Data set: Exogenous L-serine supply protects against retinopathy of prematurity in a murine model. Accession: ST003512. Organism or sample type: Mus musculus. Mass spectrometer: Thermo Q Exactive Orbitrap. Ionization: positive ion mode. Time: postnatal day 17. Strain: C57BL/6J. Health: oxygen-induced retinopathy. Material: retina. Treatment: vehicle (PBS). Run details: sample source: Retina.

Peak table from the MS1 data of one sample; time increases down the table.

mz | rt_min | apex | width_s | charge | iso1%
116.0635 | 13.61 | 4.0e4 | 51 | - | -
167.0699 | 13.61 | 3.8e4 | 18 | - | -
100.6544 | 13.61 | 3.7e4 | 17 | - | -
103.9556 | 13.64 | 1.1e5 | 22 | - | -
651.1136 | 13.64 | 4.6e4 | 10 | - | -
575.1133 | 13.64 | 3.8e4 | 8 | - | -
490.0384 | 13.64 | 2.9e4 | 8 | - | -
115.0947 | 13.64 | 2.8e4 | 26 | - | -
78.3657 | 13.64 | 2.7e4 | 26 | - | -
92.6588 | 13.64 | 2.6e4 | 14 | - | -
79.5332 | 13.64 | 2.6e4 | 21 | - | -
82.1296 | 13.64 | 2.4e4 | 18 | - | -
364.2682 | 13.64 | 2.4e4 | 14 | - | -
263.0492 | 13.66 | 2.1e5 | 31 | - | -
372.1227 | 13.66 | 2.0e5 | 18 | - | -
796.2237 | 13.66 | 1.7e5 | 10 | 1 | 32
484.1152 | 13.66 | 1.3e5 | 8 | - | -
635.1400 | 13.66 | 1.2e5 | 11 | 1 | 20
140.0103 | 13.66 | 1.2e5 | 21 | - | -
183.3827 | 13.66 | 9.1e4 | 12 | - | -
184.7663 | 13.66 | 8.7e4 | 18 | - | -
185.1211 | 13.66 | 8.1e4 | 12 | - | -
183.3880 | 13.66 | 6.3e4 | 16 | - | -
188.0367 | 13.66 | 5.9e4 | 52 | - | -
275.5664 | 13.66 | 5.4e4 | 11 | - | -
250.0371 | 13.66 | 5.2e4 | 17 | - | -
84.7443 | 13.66 | 5.0e4 | 13 | - | -
355.0730 | 13.66 | 4.8e4 | 7 | - | -
556.1363 | 13.66 | 4.6e4 | 6 | - | -
298.5691 | 13.66 | 4.5e4 | 10 | - | -
78.3644 | 13.66 | 4.2e4 | 18 | - | -
69.8994 | 13.66 | 3.4e4 | 22 | - | -
629.0977 | 13.66 | 3.2e4 | 14 | - | -
134.0064 | 13.66 | 2.7e4 | 14 | - | -
92.1705 | 13.66 | 2.5e4 | 21 | - | -
166.0259 | 13.68 | 8.3e4 | 16 | - | -
184.7604 | 13.68 | 5.8e4 | 17 | - | -
304.0965 | 13.68 | 4.4e4 | 11 | - | -
78.3645 | 13.68 | 4.2e4 | 8 | - | -
134.0080 | 13.68 | 4.2e4 | 17 | - | -
353.8677 | 13.68 | 4.1e4 | 16 | - | -
80.9736 | 13.68 | 3.8e4 | 13 | - | -
115.5482 | 13.68 | 3.6e4 | 14 | - | -
157.2737 | 13.68 | 3.6e4 | 16 | - | -
279.5980 | 13.68 | 3.6e4 | 17 | - | -
905.9043 | 13.68 | 3.0e4 | 21 | - | -
78.3341 | 13.68 | 2.8e4 | 16 | - | -
307.1791 | 13.68 | 2.5e4 | 9 | - | -
122.0324 | 13.68 | 2.4e4 | 22 | - | -
382.0737 | 13.68 | 2.4e4 | 27 | - | -
84.7453 | 13.71 | 4.0e4 | 15 | - | -
262.1260 | 13.71 | 3.7e4 | 25 | - | -
184.1051 | 13.71 | 3.5e4 | 19 | - | -
183.9356 | 13.71 | 3.2e4 | 23 | - | -
184.0344 | 13.73 | 5.2e4 | 16 | - | -
134.0090 | 13.73 | 3.7e4 | 28 | - | -
78.3650 | 13.73 | 3.6e4 | 22 | - | -
88.1125 | 13.73 | 3.3e4 | 84 | - | -
69.8996 | 13.73 | 3.1e4 | 21 | - | -
184.2534 | 13.73 | 2.9e4 | 18 | - | -
184.0350 | 13.73 | 2.8e4 | 18 | - | -
105.1105 | 13.76 | 4.3e4 | 21 | - | -
126.0030 | 13.76 | 3.3e4 | 19 | - | -
69.9006 | 13.76 | 2.5e4 | 16 | - | -
134.0808 | 13.78 | 6.7e4 | 5 | - | -
183.9376 | 13.78 | 4.8e4 | 12 | - | -
184.0180 | 13.78 | 3.1e4 | 18 | - | -
145.0133 | 13.78 | 2.9e4 | 28 | - | -
203.0520 | 13.80 | 1.4e5 | 12 | - | -
210.0865 | 13.80 | 1.2e5 | 10 | - | -
304.1606 | 13.80 | 5.1e4 | 8 | - | -
185.0310 | 13.80 | 4.6e4 | 17 | - | -
627.0965 | 13.80 | 3.4e4 | 13 | - | -
198.0967 | 13.80 | 3.4e4 | 6 | - | -
88.4675 | 13.80 | 3.1e4 | 21 | - | -
194.1533 | 13.80 | 2.5e4 | 19 | - | -
122.0712 | 13.80 | 2.5e4 | 18 | - | -
410.1789 | 13.82 | 4.2e4 | 10 | - | -
181.1084 | 13.82 | 4.0e4 | 9 | - | -
221.9866 | 13.82 | 3.2e4 | 14 | - | -
228.1102 | 13.82 | 3.2e4 | 9 | - | -
249.0950 | 13.82 | 2.9e4 | 10 | - | -
98.0603 | 13.82 | 2.7e4 | 15 | - | -
93.0450 | 13.82 | 2.7e4 | 22 | - | -
157.2756 | 13.82 | 2.6e4 | 10 | - | -
145.0967 | 13.82 | 2.6e4 | 9 | - | -
297.1467 | 13.82 | 2.4e4 | 11 | - | -
342.0156 | 13.82 | 2.4e4 | 22 | - | -
243.0732 | 13.84 | 9.6e4 | 19 | - | -
125.0708 | 13.84 | 6.5e4 | 357 | - | -
84.7459 | 13.84 | 3.5e4 | 11 | - | -
141.1383 | 13.84 | 3.2e4 | 276 | - | -
88.4664 | 13.84 | 3.1e4 | 5 | - | -
106.0501 | 13.86 | 4.5e4 | 24 | - | -
88.0220 | 13.86 | 4.5e4 | 13 | - | -
389.1200 | 13.88 | 4.5e4 | 18 | - | -
406.1445 | 13.88 | 3.9e4 | 15 | - | -
246.1553 | 13.88 | 3.1e4 | 24 | - | -
300.0055 | 13.88 | 2.6e4 | 21 | - | -
340.0268 | 13.90 | 1.1e5 | 45 | - | -
103.9556 | 13.90 | 9.1e4 | 19 | - | -
268.1019 | 13.90 | 7.7e4 | 9 | - | -
363.9974 | 13.90 | 4.2e4 | 29 | - | -
185.1225 | 13.90 | 2.8e4 | 15 | - | -
262.1276 | 13.90 | 2.5e4 | 15 | - | -
245.0557 | 13.93 | 4.0e4 | 10 | - | -
152.0563 | 13.95 | 5.7e4 | 105 | - | -
144.9502 | 13.95 | 3.2e4 | 40 | - | -
190.1066 | 13.97 | 7.5e4 | 283 | - | -
276.1544 | 13.97 | 2.8e4 | 12 | - | -
257.2658 | 13.97 | 2.6e4 | 20 | - | -
144.9501 | 13.97 | 2.5e4 | 35 | - | -
284.0316 | 14.03 | 5.7e4 | 31 | - | -
103.1232 | 14.03 | 3.2e4 | 279 | - | -
424.1010 | 14.03 | 2.7e4 | 8 | - | -
250.0924 | 14.05 | 9.2e4 | 26 | 1 | 9
522.2013 | 14.05 | 3.2e4 | 13 | - | -
103.9554 | 14.07 | 9.2e4 | 35 | - | -
527.1565 | 14.07 | 4.6e4 | 12 | - | -
262.1386 | 14.07 | 4.1e4 | 8 | - | -
145.0136 | 14.07 | 2.6e4 | 27 | - | -
298.0959 | 14.10 | 3.6e4 | 23 | - | -
184.0282 | 14.12 | 2.5e5 | 11 | - | -
184.1187 | 14.19 | 1.8e5 | 5 | - | -
136.0615 | 14.21 | 2.5e5 | 85 | - | -
184.0270 | 14.21 | 2.2e5 | 9 | - | -
84.0812 | 14.27 | 2.7e4 | 59 | - | -
184.0273 | 14.30 | 1.4e5 | 14 | - | -
184.1193 | 14.30 | 7.5e4 | 10 | - | -
156.1015 | 14.32 | 2.1e5 | 15 | 1 | 6
371.6031 | 14.32 | 1.9e5 | 7 | 2 | 25
742.1978 | 14.32 | 9.7e4 | 8 | 1 | 24
456.1210 | 14.32 | 2.6e4 | 8 | - | -
434.1392 | 14.32 | 2.5e4 | 8 | - | -
218.1490 | 14.34 | 3.1e4 | 31 | - | -
184.0289 | 14.41 | 6.5e4 | 11 | - | -
948.4605 | 14.41 | 2.5e4 | 18 | - | -
948.2098 | 14.41 | 2.4e4 | 15 | - | -
129.1021 | 14.43 | 4.6e4 | 60 | - | -
218.1240 | 14.43 | 3.3e4 | 8 | - | -
241.1285 | 14.48 | 8.9e4 | 11 | 1 | 11
215.0154 | 14.53 | 8.0e4 | 94 | - | -
113.0459 | 14.53 | 2.4e4 | 70 | - | -
219.1332 | 14.59 | 8.0e4 | 8 | - | -
120.1019 | 14.62 | 1.0e5 | 53 | - | -
232.1396 | 14.64 | 3.5e4 | 19 | - | -
105.9535 | 14.64 | 3.4e4 | 18 | - | -
190.1178 | 14.66 | 2.9e4 | 10 | - | -
103.9554 | 14.73 | 7.5e4 | 26 | - | -
184.0281 | 14.80 | 5.4e4 | 19 | - | -
486.0621 | 14.85 | 5.1e4 | 8 | - | -
384.1139 | 14.85 | 3.1e4 | 10 | - | -
542.0566 | 14.85 | 3.0e4 | 8 | - | -
252.0718 | 14.85 | 2.8e4 | 8 | - | -
537.0970 | 14.87 | 9.5e4 | 11 | 2 | 35
689.2087 | 14.92 | 3.2e4 | 11 | 1 | 25
218.9834 | 15.01 | 2.5e4 | 93 | - | -
103.0868 | 15.03 | 3.0e4 | 21 | - | -
176.9610 | 15.06 | 8.5e4 | 98 | - | -
142.9478 | 15.10 | 3.7e4 | 72 | - | -
198.9426 | 15.10 | 2.8e4 | 89 | - | -
319.1601 | 15.10 | 2.6e4 | 12 | - | -
220.9246 | 15.15 | 3.6e4 | 42 | - | -
276.9198 | 15.15 | 2.5e4 | 40 | - | -
106.0864 | 15.17 | 1.1e5 | 34 | - | -
84.0448 | 15.22 | 2.1e5 | 6 | - | -
258.1092 | 15.22 | 2.1e5 | 6 | - | -
146.0920 | 15.22 | 1.9e5 | 6 | - | -
90.0553 | 15.22 | 1.7e5 | 6 | - | -
148.0600 | 15.22 | 1.4e5 | 6 | - | -
146.1171 | 15.22 | 1.4e5 | 6 | - | -
133.0735 | 15.22 | 6.6e4 | 11 | - | -
176.1024 | 15.22 | 4.3e4 | 6 | - | -
118.0611 | 15.22 | 4.2e4 | 9 | - | -
159.0759 | 15.22 | 3.9e4 | 9 | - | -
148.0034 | 15.22 | 2.9e4 | 6 | - | -
169.9852 | 15.22 | 2.4e4 | 6 | - | -
205.1177 | 15.27 | 7.7e4 | 8 | - | -
290.1449 | 15.34 | 1.2e5 | 11 | 1 | 11
523.9965 | 15.34 | 3.7e4 | 14 | - | -
706.2231 | 15.34 | 2.9e4 | 25 | - | -
618.1972 | 15.34 | 2.8e4 | 30 | - | -
262.1388 | 15.38 | 1.3e5 | 11 | 1 | 11
618.0718 | 15.40 | 3.9e4 | 27 | - | -
705.9367 | 15.40 | 2.9e4 | 23 | - | -
229.0495 | 15.43 | 2.1e5 | 38 | - | -
239.0005 | 15.43 | 1.6e5 | 40 | - | -
281.0473 | 15.43 | 9.2e4 | 40 | - | -
263.0368 | 15.43 | 4.1e4 | 40 | - | -
247.1078 | 15.43 | 3.7e4 | 32 | - | -
297.0213 | 15.43 | 3.7e4 | 33 | - | -
617.8209 | 15.43 | 3.1e4 | 27 | 2 | 59
254.9744 | 15.43 | 2.9e4 | 40 | - | -
105.9536 | 15.45 | 3.8e4 | 119 | - | -
706.0803 | 15.45 | 3.3e4 | 11 | - | -
160.1804 | 15.48 | 4.9e4 | 40 | - | -
263.0817 | 15.48 | 4.2e4 | 29 | - | -
128.9534 | 15.48 | 3.6e4 | 40 | - | -
254.9379 | 15.48 | 2.9e4 | 88 | - | -
304.1605 | 15.52 | 2.1e5 | 9 | 1 | 10
617.9470 | 15.54 | 3.9e4 | 22 | - | -
328.0626 | 15.54 | 2.9e4 | 5 | - | -
90.0917 | 15.57 | 1.2e5 | 23 | - | -
321.9696 | 15.57 | 5.8e4 | 12 | - | -
306.0808 | 15.57 | 4.1e4 | 7 | - | -
401.0491 | 15.57 | 3.9e4 | 13 | - | -
343.9404 | 15.57 | 3.8e4 | 13 | - | -
382.0132 | 15.57 | 3.4e4 | 16 | - | -
304.1232 | 15.57 | 3.4e4 | 16 | - | -
84.0448 | 15.59 | 2.7e5 | 10 | - | -
130.0496 | 15.59 | 2.3e5 | 12 | 1 | 6
166.0494 | 15.59 | 9.0e4 | 9 | - | -
422.0346 | 15.59 | 5.6e4 | 10 | - | -
268.0441 | 15.59 | 4.6e4 | 8 | - | -
118.0651 | 15.59 | 3.5e4 | 16 | - | -
184.0601 | 15.59 | 2.8e4 | 8 | - | -
687.1083 | 15.59 | 2.7e4 | 10 | - | -
240.0493 | 15.62 | 1.4e5 | 9 | 1 | 10
223.0445 | 15.62 | 1.4e5 | 28 | 1 | 9
256.2625 | 15.62 | 1.3e5 | 333 | - | -
710.0742 | 15.62 | 1.2e5 | 31 | - | -
176.0337 | 15.62 | 1.2e5 | 9 | 1 | 11
189.1227 | 15.62 | 1.2e5 | 37 | 1 | 7
681.1006 | 15.62 | 9.7e4 | 8 | 1 | 24
138.0182 | 15.62 | 8.0e4 | 9 | - | -
425.1387 | 15.62 | 7.7e4 | 9 | 1 | 17
222.0389 | 15.62 | 7.2e4 | 9 | - | -
660.1710 | 15.62 | 6.2e4 | 8 | 1 | 27
400.0529 | 15.62 | 6.1e4 | 9 | - | -
284.2938 | 15.62 | 5.7e4 | 266 | - | -
156.0286 | 15.62 | 5.0e4 | 9 | - | -
152.0337 | 15.62 | 4.8e4 | 9 | - | -
291.0705 | 15.62 | 4.6e4 | 13 | - | -
710.5043 | 15.62 | 3.7e4 | 25 | - | -
172.0963 | 15.62 | 3.3e4 | 38 | - | -
184.1178 | 15.62 | 3.3e4 | 10 | - | -
166.0205 | 15.62 | 2.5e4 | 231 | - | -
527.1232 | 15.62 | 2.5e4 | 13 | - | -
621.3165 | 15.65 | 4.6e4 | 32 | - | -
250.9869 | 15.65 | 4.3e4 | 477 | - | -
366.0395 | 15.67 | 7.6e4 | 17 | 1 | 13
993.5022 | 15.67 | 2.4e4 | 32 | - | -
276.1544 | 15.69 | 1.3e5 | 12 | 1 | 13
103.9554 | 15.69 | 8.6e4 | 67 | - | -
828.0860 | 15.69 | 6.6e4 | 29 | 3 | 79
709.6457 | 15.69 | 4.0e4 | 28 | - | -
710.3619 | 15.71 | 6.0e4 | 30 | - | -
144.9505 | 15.71 | 2.5e4 | 14 | - | -
827.7518 | 15.71 | 2.4e4 | 15 | - | -
341.0022 | 15.74 | 3.3e4 | 11 | - | -
709.9314 | 15.78 | 1.2e5 | 32 | - | -
709.7884 | 15.78 | 8.6e4 | 32 | - | -
710.2180 | 15.78 | 7.7e4 | 31 | - | -
160.0752 | 15.78 | 5.3e4 | 19 | 1 | 11
827.9187 | 15.78 | 3.9e4 | 31 | 3 | 140
621.1909 | 15.78 | 2.9e4 | 32 | 2 | 93
621.5669 | 15.80 | 3.9e4 | 21 | - | -
621.4413 | 15.80 | 3.3e4 | 34 | - | -
399.1435 | 15.80 | 3.1e4 | 51 | - | -
233.1488 | 15.90 | 2.7e5 | 10 | 1 | 8
144.1017 | 15.90 | 5.4e4 | 10 | - | -
198.9428 | 16.03 | 2.5e4 | 52 | - | -
276.9199 | 16.10 | 2.5e4 | 51 | - | -
144.9503 | 16.10 | 2.4e4 | 18 | - | -
225.1260 | 16.13 | 6.7e4 | 209 | - | -
387.1388 | 16.31 | 2.4e4 | 15 | - | -
254.9379 | 16.31 | 2.4e4 | 55 | - | -
229.0496 | 16.33 | 2.6e5 | 50 | - | -
281.0474 | 16.33 | 1.2e5 | 50 | - | -
176.9610 | 16.33 | 6.3e4 | 160 | - | -
263.0369 | 16.33 | 5.8e4 | 50 | - | -
220.9247 | 16.33 | 4.1e4 | 48 | - | -
245.0234 | 16.33 | 2.9e4 | 48 | - | -
349.0734 | 16.33 | 2.7e4 | 51 | - | -
235.0600 | 16.33 | 2.7e4 | 50 | - | -
263.0817 | 16.36 | 7.9e4 | 47 | - | -
247.1078 | 16.36 | 6.6e4 | 46 | - | -
128.9534 | 16.36 | 5.8e4 | 46 | - | -
160.1804 | 16.36 | 5.3e4 | 51 | - | -
142.9478 | 16.36 | 3.9e4 | 51 | - | -
112.0871 | 16.36 | 2.9e4 | 30 | - | -
130.0973 | 16.38 | 1.5e5 | 28 | 1 | 4
138.1051 | 16.38 | 7.1e4 | 24 | - | -
239.0005 | 16.40 | 2.0e5 | 51 | 1 | 3
144.9272 | 16.40 | 3.0e4 | 50 | - | -
75.0761 | 16.43 | 2.6e4 | 24 | - | -
70.0657 | 16.45 | 1.0e5 | 51 | - | -
254.9744 | 16.47 | 3.6e4 | 51 | - | -
139.0176 | 16.49 | 1.5e5 | 267 | - | -
103.9554 | 16.49 | 8.7e4 | 25 | - | -
297.0213 | 16.49 | 5.1e4 | 50 | - | -
175.1185 | 16.49 | 3.8e4 | 54 | - | -
89.1077 | 16.49 | 3.5e4 | 61 | - | -
177.0864 | 16.52 | 5.2e4 | 13 | - | -
197.9878 | 16.59 | 2.1e5 | 428 | - | -
148.0600 | 16.59 | 5.1e4 | 36 | - | -
174.9720 | 16.59 | 4.8e4 | 201 | - | -
300.8431 | 16.64 | 6.2e4 | 40 | - | -
335.9089 | 16.66 | 7.7e4 | 23 | - | -
514.8571 | 16.68 | 7.4e4 | 13 | - | -
274.9583 | 16.68 | 7.0e4 | 15 | - | -
340.0268 | 16.68 | 2.8e4 | 23 | - | -
262.0497 | 16.70 | 2.3e5 | 25 | 1 | 5
497.8305 | 16.70 | 4.5e4 | 12 | - | -
360.9050 | 16.70 | 3.6e4 | 26 | - | -
279.9138 | 16.70 | 2.9e4 | 25 | - | -
131.1177 | 16.72 | 1.1e5 | 18 | - | -
278.8611 | 16.72 | 9.0e4 | 25 | - | -
103.9554 | 16.72 | 8.5e4 | 20 | - | -
519.8124 | 16.72 | 4.6e4 | 13 | - | -
319.8787 | 16.72 | 4.2e4 | 27 | - | -
340.8645 | 16.72 | 3.9e4 | 30 | - | -
524.7679 | 16.72 | 3.1e4 | 15 | - | -
284.8692 | 16.75 | 1.7e5 | 36 | - | -
228.1447 | 16.77 | 2.7e4 | 16 | - | -
199.0081 | 16.88 | 5.6e4 | 403 | - | -
306.8510 | 16.93 | 2.6e4 | 52 | - | -
105.9536 | 17.04 | 4.2e4 | 25 | - | -
144.9497 | 17.04 | 2.5e4 | 36 | - | -
103.9554 | 17.07 | 9.0e4 | 17 | - | -
336.9140 | 17.09 | 2.8e4 | 14 | - | -
224.0941 | 17.32 | 1.9e5 | 461 | - | -
102.1280 | 17.32 | 5.5e4 | 105 | - | -
233.9140 | 17.37 | 2.4e5 | 201 | - | -
145.0132 | 17.37 | 2.6e4 | 15 | - | -
188.1149 | 17.39 | 1.0e5 | 11 | 2 | 15
375.2228 | 17.39 | 5.4e4 | 11 | 1 | 19
116.0019 | 17.41 | 3.3e4 | 147 | - | -
103.9554 | 17.53 | 9.3e4 | 21 | - | -
263.0817 | 17.53 | 4.6e4 | 93 | - | -
105.9535 | 17.55 | 4.7e4 | 50 | - | -
164.0733 | 17.55 | 2.6e4 | 29 | - | -
144.9498 | 17.64 | 2.6e4 | 19 | - | -
103.9554 | 17.76 | 9.1e4 | 23 | - | -
247.1078 | 17.76 | 3.6e4 | 105 | - | -
134.1173 | 17.85 | 3.3e4 | 22 | - | -
138.0578 | 17.89 | 5.3e4 | 103 | - | -
164.1277 | 17.92 | 3.0e4 | 21 | - | -
74.0718 | 17.94 | 9.4e4 | 18 | - | -
235.0599 | 17.94 | 2.8e4 | 202 | - | -
123.0551 | 17.96 | 1.5e5 | 20 | 1 | 5
281.0473 | 17.96 | 1.3e5 | 198 | - | -
255.0965 | 17.96 | 6.4e4 | 19 | 1 | 13
104.1260 | 17.99 | 8.0e4 | 6 | - | -
104.0876 | 18.01 | 1.5e5 | 6 | - | -
104.1261 | 18.05 | 2.7e5 | 4 | - | -
88.0510 | 18.10 | 2.9e4 | 80 | - | -
86.0605 | 18.16 | 9.7e4 | 179 | - | -
103.9554 | 18.16 | 8.8e4 | 32 | - | -
116.1069 | 18.16 | 3.3e4 | 39 | - | -
155.0698 | 18.16 | 2.5e4 | 221 | - | -
419.3141 | 18.18 | 3.1e4 | 49 | - | -
103.8133 | 18.21 | 5.3e4 | 19 | - | -
104.4019 | 18.21 | 5.3e4 | 18 | - | -
103.8156 | 18.21 | 3.7e4 | 9 | - | -
74.0718 | 18.21 | 3.4e4 | 13 | - | -
78.3645 | 18.21 | 3.2e4 | 18 | - | -
69.8997 | 18.21 | 2.5e4 | 15 | - | -
134.0088 | 18.21 | 2.5e4 | 26 | - | -
84.7441 | 18.23 | 4.2e4 | 17 | - | -
235.9122 | 18.25 | 2.1e5 | 203 | 1 | 6
105.9536 | 18.25 | 7.4e4 | 44 | - | -
297.0212 | 18.25 | 6.2e4 | 195 | - | -
88.4665 | 18.25 | 2.7e4 | 17 | - | -
198.9427 | 18.25 | 2.6e4 | 153 | - | -
629.1010 | 18.25 | 2.5e4 | 24 | - | -
279.0106 | 18.25 | 2.5e4 | 193 | - | -
278.9021 | 18.25 | 2.5e4 | 6 | - | -
147.0102 | 18.27 | 6.4e4 | 60 | - | -
84.7437 | 18.27 | 3.7e4 | 13 | - | -
78.3654 | 18.27 | 3.2e4 | 23 | - | -
206.1199 | 18.27 | 3.0e4 | 13 | - | -
100.6555 | 18.27 | 2.9e4 | 18 | - | -
69.8999 | 18.27 | 2.8e4 | 23 | - | -
115.5482 | 18.27 | 2.6e4 | 27 | - | -
88.4672 | 18.29 | 2.7e4 | 19 | - | -
157.2746 | 18.29 | 2.5e4 | 24 | - | -
265.1107 | 18.31 | 8.8e4 | 36 | - | -
451.1184 | 18.31 | 6.3e4 | 9 | - | -
338.3405 | 18.31 | 5.3e4 | 257 | - | -
220.9246 | 18.31 | 4.3e4 | 281 | - | -
134.0095 | 18.31 | 3.2e4 | 8 | - | -
221.9817 | 18.31 | 3.0e4 | 24 | - | -
462.1988 | 18.31 | 2.8e4 | 22 | - | -
905.9046 | 18.31 | 2.7e4 | 22 | - | -
106.1112 | 18.33 | 2.4e5 | 27 | 1 | 10
224.1303 | 18.33 | 9.7e4 | 27 | 1 | 11
473.1002 | 18.33 | 6.1e4 | 8 | - | -
316.9776 | 18.33 | 2.8e4 | 18 | - | -
103.8158 | 18.36 | 4.1e4 | 10 | - | -
78.3654 | 18.36 | 4.0e4 | 19 | - | -
104.3993 | 18.36 | 3.5e4 | 19 | - | -
117.1022 | 18.36 | 2.9e4 | 31 | - | -
104.0870 | 18.38 | 2.2e5 | 9 | - | -
106.1136 | 18.38 | 1.2e5 | 27 | - | -
78.3663 | 18.38 | 2.7e4 | 21 | - | -
100.6562 | 18.40 | 2.5e4 | 15 | - | -
276.9198 | 18.40 | 2.5e4 | 17 | - | -
84.7446 | 18.40 | 2.4e4 | 9 | - | -
182.0836 | 18.42 | 3.6e4 | 31 | - | -
